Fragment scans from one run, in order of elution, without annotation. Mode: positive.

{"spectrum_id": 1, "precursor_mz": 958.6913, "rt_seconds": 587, "mz": [958.7046, 956.7115, 956.2158, 955.6779, 937.6483, 937.1254, 936.6346, 872.5974, 764.1995, 704.6030, 590.4964, 447.2759, 429.2867, 389.2558, 337.1044, 331.2009, 233.1834, 186.1267, 175.1332, 117.0899, 87.0421, 81.0280], "ab": [100, 29, 32, 24, 29, 29, 38, 25, 18, 16, 17, 22, 20, 17, 41, 22, 33, 32, 33, 53, 21, 22]}

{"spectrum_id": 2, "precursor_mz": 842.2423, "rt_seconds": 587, "mz": [840.5963, 840.2686, 839.9311, 839.5934, 834.5963, 784.5332, 784.2028, 783.8858, 737.5159, 704.6104, 563.3814, 554.3754, 467.3170, 438.2852, 389.2548, 380.2423, 351.2261, 337.1051, 233.1738, 175.1314, 157.1212, 117.0900], "ab": [37, 100, 56, 19, 19, 22, 51, 47, 27, 27, 19, 19, 21, 20, 19, 24, 21, 20, 32, 23, 36, 41]}

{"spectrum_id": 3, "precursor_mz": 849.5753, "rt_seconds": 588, "mz": [849.5757, 847.5970, 847.2601, 847.2269, 847.0899, 846.9094, 846.5886, 846.0953, 845.9639, 845.5910, 845.0922, 827.0795, 826.5762, 759.0575, 365.1358, 337.1095, 295.8535, 266.8479, 206.1445, 157.1219, 99.0773, 81.0317], "ab": [100, 35, 5, 4, 16, 6, 10, 5, 5, 14, 4, 7, 10, 4, 5, 4, 4, 4, 5, 6, 4, 4]}

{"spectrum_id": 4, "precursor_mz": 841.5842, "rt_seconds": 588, "mz": [841.5815, 839.9273, 839.6124, 834.5837, 784.5568, 784.1997, 783.8771, 783.5375, 679.4656, 621.4178, 583.8911, 525.8454, 505.3326, 496.3269, 467.3133, 422.2860, 344.9037, 175.1343, 157.1214, 101.0949, 99.0813, 87.0419], "ab": [100, 17, 10, 8, 10, 15, 24, 14, 7, 8, 8, 11, 10, 8, 8, 8, 9, 11, 23, 8, 9, 12]}

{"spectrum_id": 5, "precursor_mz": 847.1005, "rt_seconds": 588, "mz": [847.0945, 845.5844, 845.2200, 845.0848, 844.5768, 844.4787, 844.0606, 843.5588, 843.2872, 843.2521, 842.9180, 827.5740, 827.0710, 826.5614, 784.2095, 762.5446, 705.6158, 537.3190, 409.2525, 365.1418, 117.0887, 87.0423], "ab": [67, 50, 7, 73, 100, 10, 58, 53, 15, 20, 36, 19, 22, 21, 8, 8, 9, 8, 7, 10, 7, 9]}

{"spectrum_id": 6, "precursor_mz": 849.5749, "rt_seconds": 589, "mz": [849.5757, 847.5970, 847.5312, 847.2437, 847.1882, 847.0993, 847.0358, 846.9115, 846.5784, 846.0920, 845.5881, 827.0646, 826.5829, 797.5385, 679.4569, 677.4308, 337.1069, 291.2139, 258.1707, 206.1388, 157.1244, 87.0417], "ab": [100, 48, 9, 7, 6, 41, 5, 6, 18, 10, 11, 7, 6, 4, 4, 5, 4, 4, 4, 9, 7, 6]}

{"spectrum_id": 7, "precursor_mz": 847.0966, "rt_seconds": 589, "mz": [847.0952, 845.5816, 845.0900, 844.5762, 844.0637, 843.8613, 843.5524, 843.4880, 843.2630, 842.9276, 827.0792, 826.5710, 821.0745, 820.5571, 808.0041, 805.5209, 337.1025, 157.1204, 117.0892, 115.0856, 99.0795, 76.8855], "ab": [60, 43, 81, 100, 54, 11, 61, 12, 13, 28, 19, 33, 13, 21, 12, 13, 10, 16, 19, 11, 20, 11]}

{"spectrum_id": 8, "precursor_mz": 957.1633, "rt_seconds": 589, "mz": [957.1688, 955.3303, 955.1865, 954.9988, 954.6792, 953.1041, 937.6506, 937.1277, 936.6529, 911.6265, 881.5837, 881.3115, 873.6031, 872.5749, 429.2745, 341.1906, 291.2190, 244.1641, 221.1451, 175.1291, 117.0888, 87.0427], "ab": [100, 20, 48, 30, 49, 26, 23, 24, 19, 23, 21, 23, 29, 18, 19, 25, 23, 26, 20, 21, 44, 76]}

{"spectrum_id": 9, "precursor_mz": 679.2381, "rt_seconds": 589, "mz": [677.4052, 495.2670, 366.1389, 366.1036, 365.1358, 365.0886, 338.1064, 337.1045, 298.2775], "ab": [18, 3, 12, 2, 100, 3, 10, 42, 2]}

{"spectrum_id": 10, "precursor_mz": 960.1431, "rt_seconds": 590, "mz": [960.1425, 958.1793, 958.0284, 957.6644, 957.3346, 957.1613, 956.9899, 956.6915, 956.3204, 956.2191, 955.6995, 938.1497, 937.6481, 937.1326, 936.6381, 795.5667, 679.4606, 505.3347, 186.1254, 117.0904, 87.0422, 81.0289], "ab": [100, 44, 3, 39, 6, 28, 3, 3, 2, 3, 4, 4, 6, 9, 8, 2, 4, 3, 2, 3, 12, 3]}

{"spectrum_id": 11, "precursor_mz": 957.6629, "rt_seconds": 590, "mz": [957.6621, 955.6561, 955.5895, 955.1838, 954.6821, 954.1768, 951.9088, 937.6273, 937.1334, 936.6379, 908.6193, 882.5976, 874.1230, 661.4631, 337.2377, 203.1262, 175.1314, 157.1239, 145.0857, 117.0919, 99.0784, 87.0423], "ab": [100, 18, 11, 26, 26, 10, 12, 17, 22, 29, 11, 10, 10, 19, 10, 15, 37, 14, 10, 25, 16, 63]}

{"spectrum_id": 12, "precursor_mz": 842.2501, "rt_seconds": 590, "mz": [842.2505, 840.6054, 840.2690, 839.9266, 795.5509, 784.5418, 784.2145, 783.8663, 783.5414, 737.5002, 583.3850, 554.3656, 525.8546, 505.3304, 496.3309, 380.7533, 337.1136, 264.1806, 244.1642, 186.1227, 157.1207, 117.0890], "ab": [100, 26, 35, 15, 9, 9, 11, 13, 7, 7, 8, 7, 6, 5, 6, 6, 5, 5, 5, 7, 17, 8]}

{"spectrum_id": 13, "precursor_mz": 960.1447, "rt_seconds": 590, "mz": [960.1437, 958.5856, 958.1735, 957.9933, 957.6677, 957.1618, 957.0197, 956.8073, 956.6750, 956.3130, 956.1954, 938.6536, 937.6494, 937.1443, 936.6377, 931.1202, 233.1757, 203.1268, 117.0903, 99.0812, 87.0417, 81.0296], "ab": [100, 2, 22, 5, 33, 28, 2, 2, 3, 3, 2, 3, 5, 6, 6, 2, 2, 3, 6, 2, 10, 2]}

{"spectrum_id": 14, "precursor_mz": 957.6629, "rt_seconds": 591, "mz": [957.6710, 956.0312, 955.7396, 955.6794, 955.1929, 954.7910, 954.6985, 953.7000, 938.1346, 937.6404, 937.1436, 936.6424, 907.6165, 853.5853, 765.5049, 736.4781, 545.3759, 389.2477, 215.7993, 203.1279, 175.1335, 87.0420], "ab": [100, 12, 16, 14, 25, 9, 12, 8, 11, 42, 32, 33, 12, 11, 9, 9, 8, 9, 9, 14, 32, 67]}

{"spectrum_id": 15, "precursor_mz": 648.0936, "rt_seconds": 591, "mz": [646.5001, 646.4252, 645.7663, 645.4150, 546.3672, 445.2712, 421.9600, 365.1340, 338.1082, 337.1061, 267.1760, 247.8274, 244.1672, 233.1771, 216.8113, 215.1402, 203.1307, 197.1148, 186.1240, 117.0866, 87.0426, 81.0300], "ab": [3, 6, 4, 3, 3, 3, 2, 2, 10, 100, 3, 3, 2, 3, 3, 9, 2, 2, 8, 2, 5, 5]}

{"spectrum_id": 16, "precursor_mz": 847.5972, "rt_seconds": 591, "mz": [847.5932, 846.0908, 845.5794, 845.0903, 844.5809, 844.0564, 843.5571, 842.9048, 827.0841, 802.5568, 707.4758, 677.4034, 594.9069, 565.4233, 525.8289, 447.2852, 375.2281, 365.1431, 261.0788, 233.1768, 99.0775, 87.0459], "ab": [32, 20, 29, 53, 100, 56, 27, 7, 11, 5, 6, 8, 5, 7, 6, 9, 6, 6, 6, 7, 17, 8]}

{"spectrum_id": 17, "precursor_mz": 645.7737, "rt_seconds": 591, "mz": [643.4914, 643.4363, 642.4374, 632.8870, 622.4194, 597.8918, 563.3837, 476.2791, 447.2868, 429.2854, 371.2477, 337.1038, 337.0716, 244.1709, 233.1743, 213.1087, 203.1270, 175.1331, 117.0922, 115.0746, 87.0407, 81.0290], "ab": [19, 16, 26, 19, 14, 16, 18, 21, 14, 22, 20, 100, 20, 28, 17, 16, 17, 30, 33, 15, 25, 34]}

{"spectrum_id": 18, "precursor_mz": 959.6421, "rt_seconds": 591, "mz": [959.6420, 958.0572, 957.9903, 957.6668, 957.3129, 957.1710, 957.0431, 956.6782, 956.2097, 955.6863, 950.1798, 938.1519, 937.6396, 937.1450, 936.6406, 429.2878, 389.2475, 261.1733, 200.1218, 186.1284, 87.0428, 81.0275], "ab": [100, 2, 2, 29, 2, 25, 2, 2, 2, 1, 1, 1, 2, 6, 5, 1, 1, 2, 1, 2, 12, 2]}

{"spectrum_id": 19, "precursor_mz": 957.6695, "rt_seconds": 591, "mz": [957.6660, 956.0215, 955.6870, 955.2022, 954.6808, 938.1456, 937.6423, 937.1391, 936.6343, 908.1125, 873.5817, 765.4877, 719.4791, 337.1049, 302.2014, 233.1754, 203.1277, 200.1214, 175.1315, 117.0882, 87.0428, 81.0266], "ab": [100, 8, 18, 10, 12, 11, 18, 30, 35, 10, 8, 9, 8, 9, 8, 9, 14, 8, 10, 11, 81, 9]}

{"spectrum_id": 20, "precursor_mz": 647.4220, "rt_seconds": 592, "mz": [647.4271, 641.9509, 563.3889, 505.3369, 447.2962, 409.7446, 373.2305, 371.2224, 338.1096, 337.1035, 313.1942, 306.2141, 299.6879, 248.1634, 247.8261, 137.1056, 117.0872, 87.0426, 81.0329], "ab": [35, 2, 2, 2, 2, 2, 2, 2, 9, 100, 2, 3, 3, 2, 2, 2, 3, 4, 3]}

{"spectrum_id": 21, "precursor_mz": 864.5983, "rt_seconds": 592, "mz": [864.5977, 862.6282, 862.1293, 861.7397, 861.5920, 861.2449, 861.1641, 860.9938, 860.9087, 860.5840, 842.2278, 581.4165, 549.4587, 409.2708, 371.2385, 365.1325, 233.1750, 157.1219, 145.0867, 117.0926, 99.0794, 81.0690], "ab": [100, 17, 8, 9, 12, 16, 6, 6, 14, 23, 8, 9, 6, 5, 6, 8, 8, 11, 6, 6, 10, 7]}

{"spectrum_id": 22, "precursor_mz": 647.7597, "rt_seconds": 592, "mz": [647.7580, 645.7749, 645.4746, 632.4233, 481.3292, 472.8187, 338.1129, 337.1053, 322.2080, 273.1853, 267.1782, 215.1480, 203.1216, 200.1231, 186.1244, 157.1199, 145.0863, 117.0930, 115.0726, 99.0822, 87.0414, 81.0297], "ab": [44, 3, 4, 3, 3, 3, 13, 100, 3, 3, 3, 5, 3, 4, 5, 3, 4, 4, 3, 5, 6, 13]}

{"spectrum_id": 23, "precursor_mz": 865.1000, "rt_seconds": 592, "mz": [865.0986, 863.5724, 863.1266, 862.7418, 862.6270, 862.1262, 861.7302, 861.5779, 861.2641, 861.2060, 860.9233, 860.5779, 842.2441, 819.5628, 549.5905, 371.2373, 365.1303, 316.7101, 175.1316, 157.1193, 117.0916, 87.0426], "ab": [100, 11, 16, 5, 15, 10, 9, 10, 18, 7, 18, 7, 6, 5, 5, 5, 5, 6, 5, 12, 6, 15]}

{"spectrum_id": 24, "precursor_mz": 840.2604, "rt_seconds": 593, "mz": [840.2603, 838.6219, 838.2767, 836.5550, 796.5469, 795.5421, 784.8667, 784.5436, 784.2078, 783.8695, 783.5353, 783.1865, 757.5006, 679.4579, 554.3724, 505.3282, 496.8285, 337.1024, 313.2001, 175.1340, 157.1228, 117.0896], "ab": [86, 48, 34, 39, 29, 33, 30, 61, 64, 100, 76, 29, 29, 51, 61, 31, 29, 54, 29, 34, 41, 35]}

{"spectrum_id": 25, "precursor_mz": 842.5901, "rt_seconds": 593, "mz": [842.5803, 841.0726, 840.9309, 840.6064, 840.2601, 839.9330, 784.5455, 784.2141, 783.8806, 783.5569, 670.4609, 583.4078, 525.3561, 467.8093, 438.2852, 389.2505, 383.2627, 337.1134, 157.1200, 115.0723, 99.0788, 87.0422], "ab": [100, 21, 33, 27, 49, 36, 14, 20, 29, 11, 9, 9, 18, 9, 10, 10, 10, 17, 8, 9, 12, 20]}

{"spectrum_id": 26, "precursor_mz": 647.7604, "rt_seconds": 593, "mz": [647.7565, 646.1118, 645.7715, 645.5180, 640.7715, 447.2876, 389.2504, 338.1078, 337.1053, 316.7092, 287.1873, 229.1437, 200.1236, 186.1274, 87.0434, 81.0301], "ab": [47, 3, 5, 4, 2, 3, 2, 16, 100, 2, 2, 4, 2, 3, 9, 4]}

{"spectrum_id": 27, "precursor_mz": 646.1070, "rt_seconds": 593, "mz": [646.1089, 644.4952, 644.1201, 640.7473, 639.0247, 337.1049, 334.8896, 258.1619, 257.1548, 247.1919, 214.9107, 200.1202, 175.1297, 117.0923, 87.0411], "ab": [11, 7, 7, 7, 7, 100, 7, 11, 7, 8, 7, 10, 7, 9, 10]}

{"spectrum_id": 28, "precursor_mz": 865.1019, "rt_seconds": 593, "mz": [865.1026, 863.5735, 863.1170, 862.6229, 862.1505, 862.1131, 861.7462, 861.5876, 861.3155, 861.2463, 860.9392, 860.8984, 841.9238, 841.5914, 749.5031, 549.4293, 273.2107, 264.1874, 233.1739, 157.1235, 117.0895, 99.0799], "ab": [100, 15, 7, 14, 7, 5, 5, 6, 5, 9, 5, 7, 6, 5, 4, 4, 4, 4, 9, 8, 6, 6]}

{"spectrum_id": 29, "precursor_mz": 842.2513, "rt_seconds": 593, "mz": [842.2532, 840.6078, 840.2691, 839.9309, 839.2776, 834.2653, 795.5433, 784.5440, 784.2136, 783.5417, 756.4921, 737.5016, 679.4602, 621.4191, 554.3701, 553.3638, 467.3057, 363.9139, 233.1741, 117.0908, 99.0807, 87.0422], "ab": [100, 23, 34, 22, 5, 6, 6, 10, 9, 8, 6, 8, 6, 6, 7, 5, 8, 5, 6, 12, 5, 11]}

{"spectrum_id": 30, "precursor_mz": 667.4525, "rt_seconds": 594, "mz": [667.4595, 664.6267, 664.4608, 664.4216, 660.1313, 496.3145, 447.2960, 439.2758, 402.9279, 380.2432, 371.2398, 365.1316, 331.0071, 244.1642, 213.1091, 186.1243, 159.1372, 99.0873, 87.0437], "ab": [100, 6, 17, 8, 9, 6, 6, 6, 6, 10, 6, 9, 6, 11, 6, 20, 7, 6, 11]}

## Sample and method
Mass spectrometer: maXis
Study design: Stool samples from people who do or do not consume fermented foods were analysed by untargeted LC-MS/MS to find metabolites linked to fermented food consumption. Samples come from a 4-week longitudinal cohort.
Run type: blank
Project: Danone fermentation study
Accession: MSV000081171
